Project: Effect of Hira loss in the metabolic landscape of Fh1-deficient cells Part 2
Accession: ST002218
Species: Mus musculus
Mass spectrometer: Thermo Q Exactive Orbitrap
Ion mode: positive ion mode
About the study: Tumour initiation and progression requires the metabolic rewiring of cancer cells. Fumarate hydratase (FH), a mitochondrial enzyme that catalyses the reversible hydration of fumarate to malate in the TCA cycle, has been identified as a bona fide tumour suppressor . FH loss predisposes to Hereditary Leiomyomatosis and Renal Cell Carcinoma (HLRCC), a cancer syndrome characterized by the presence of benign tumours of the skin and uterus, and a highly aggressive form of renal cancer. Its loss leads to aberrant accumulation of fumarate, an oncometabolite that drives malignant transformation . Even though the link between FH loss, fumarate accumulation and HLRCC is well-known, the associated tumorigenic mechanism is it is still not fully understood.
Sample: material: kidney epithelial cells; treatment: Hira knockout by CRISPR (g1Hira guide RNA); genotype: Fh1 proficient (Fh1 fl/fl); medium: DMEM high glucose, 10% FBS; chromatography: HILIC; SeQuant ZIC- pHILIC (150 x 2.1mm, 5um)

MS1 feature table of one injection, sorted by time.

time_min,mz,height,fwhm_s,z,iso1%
0.64,88.076,6.0e5,43,1,6
0.71,114.091,1.2e6,36,-,-
0.73,98.984,6.0e5,11,-,-
0.75,146.980,2.0e5,65,-,-
0.81,98.984,5.9e5,10,-,-
0.81,212.106,2.6e5,45,-,-
0.92,656.252,2.2e5,52,-,-
0.94,88.076,6.0e5,20,-,-
0.98,144.982,4.3e5,67,-,-
0.98,461.139,1.6e5,61,-,-
1.00,427.154,1.4e5,57,-,-
1.07,275.103,1.6e5,66,-,-
1.15,836.544,1.3e6,7,1,71
1.15,816.570,1.0e6,5,-,-
1.15,627.535,8.8e5,7,1,34
1.15,492.324,8.1e5,10,-,-
1.15,577.519,6.9e5,7,-,-
1.15,629.550,6.4e5,7,1,36
1.15,876.556,5.6e5,6,-,-
1.17,880.590,1.1e6,10,1,47
1.17,734.497,1.1e6,9,1,42
1.17,812.542,8.5e5,10,1,58
1.17,840.570,5.6e5,6,-,-
1.17,610.540,4.9e5,5,-,-
1.17,802.552,4.7e5,7,-,-
1.17,842.588,3.8e5,5,-,-
1.17,78.279,3.3e5,11,-,-
1.17,703.544,1.9e5,5,-,-
1.19,689.455,9.3e5,10,-,-
1.19,801.653,8.6e5,5,1,73
1.19,778.010,8.6e5,9,-,-
1.19,829.532,8.0e5,9,2,99
1.19,789.037,7.4e5,12,-,-
1.19,738.505,7.3e5,19,-,-
1.19,700.527,6.8e5,15,1,43
1.19,587.889,6.7e5,9,2,72
1.19,824.652,6.5e5,21,1,70
1.19,536.504,6.5e5,11,-,-
1.19,749.476,6.0e5,7,-,-
1.19,663.454,6.0e5,7,-,-
1.19,339.289,5.8e5,6,-,-
1.19,887.566,5.8e5,6,-,-
1.19,824.568,4.5e5,11,2,50
1.19,82.732,4.4e5,13,-,-
1.19,821.533,4.3e5,12,2,127
1.19,190.145,4.2e5,10,-,-
1.19,573.708,4.2e5,9,-,-
1.19,856.583,3.8e5,6,-,-
1.21,609.401,1.2e6,11,2,68
1.21,690.507,1.2e6,20,1,47
1.21,680.480,1.1e6,11,1,56
1.21,854.575,1.0e6,9,2,74
1.21,780.588,1.0e6,11,1,55
1.21,494.348,1.0e6,14,-,-
1.21,733.485,1.0e6,11,2,76
1.21,565.374,9.3e5,7,-,-
1.21,811.050,8.9e5,7,-,-
1.21,645.429,8.0e5,11,2,65
1.21,667.443,7.7e5,10,-,-
1.21,87.176,7.6e5,15,-,-
1.21,833.064,7.3e5,7,-,-
1.21,876.589,7.3e5,7,2,58
1.21,618.401,7.3e5,13,-,-
1.21,125.000,7.0e5,13,-,-
1.21,847.079,6.9e5,7,-,-
1.21,82.955,6.8e5,5,-,-
1.21,755.495,6.4e5,9,2,108
1.21,490.330,6.2e5,9,-,-
1.21,874.572,5.9e5,7,-,-
1.21,512.343,5.5e5,13,-,-
1.21,87.624,5.3e5,14,-,-
1.21,678.475,5.2e5,7,-,-
1.21,862.630,4.9e5,13,-,-
1.21,82.730,2.3e5,10,-,-
1.23,87.398,1.3e6,15,-,-
1.23,84.396,1.2e6,16,-,-
1.23,84.619,1.1e6,15,-,-
1.23,714.504,1.1e6,9,-,-
1.23,722.512,1.0e6,14,1,61
1.23,792.553,8.9e5,14,-,-
1.23,81.170,8.6e5,18,-,-
1.23,702.540,8.4e5,16,-,-
1.23,711.469,8.3e5,12,2,81
1.23,733.588,8.0e5,11,-,-
1.23,799.521,7.4e5,10,2,63
1.23,764.557,7.3e5,13,1,61
1.23,860.615,6.6e5,13,-,-
1.23,851.544,6.5e5,9,2,101
1.23,785.651,6.2e5,15,-,-
1.23,868.590,6.1e5,9,-,-
1.23,782.976,6.0e5,13,-,-
1.23,842.662,5.9e5,15,-,-
1.23,767.024,5.9e5,10,-,-
1.23,827.549,5.8e5,7,-,-
1.23,722.999,5.8e5,7,-,-
1.23,113.132,5.6e5,15,-,-
1.23,79.841,5.3e5,13,-,-
1.23,86.952,4.9e5,15,-,-
1.23,747.497,4.8e5,7,-,-
1.23,826.630,4.0e5,7,-,-
